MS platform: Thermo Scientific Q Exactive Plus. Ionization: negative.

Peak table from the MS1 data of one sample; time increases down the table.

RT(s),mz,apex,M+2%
871,169.0255,9.9e5,1
871,378.3013,2.8e5,-
871,270.9427,2.7e5,-
871,487.1132,2.2e5,-
871,395.2202,2.0e5,-
871,512.3229,1.7e5,-
871,526.1242,1.7e5,-
871,338.2701,1.5e5,-
871,224.9372,9.0e4,-
871,372.1244,8.8e4,-
871,463.2077,8.4e4,-
873,327.2904,3.7e5,-
873,107.0363,8.9e4,-
875,251.9481,1.5e5,-
876,353.2003,4.3e5,5
876,417.3010,2.6e5,-
876,163.1126,2.6e5,-
876,297.2435,1.5e5,-
876,424.2491,1.2e5,-
876,549.2868,4.6e5,5
876,588.2976,3.6e5,8
876,566.3155,3.2e5,-
876,963.6433,1.6e5,29
876,554.3157,1.0e5,-
876,497.2181,9.9e4,-
876,985.6257,9.4e4,-
877,473.3122,2.3e5,6
877,202.9084,1.2e5,-
877,512.3224,1.0e5,7
878,327.2904,9.4e5,2
878,567.3185,1.0e5,-
878,106.0410,5.8e5,-
878,523.3408,1.0e5,-
879,426.3014,3.8e5,5
879,455.3529,3.0e5,5
879,196.0364,2.6e5,-
879,501.3583,1.5e5,-
880,303.2330,2.5e5,-
883,392.3171,4.5e5,3
883,477.3335,1.2e5,6
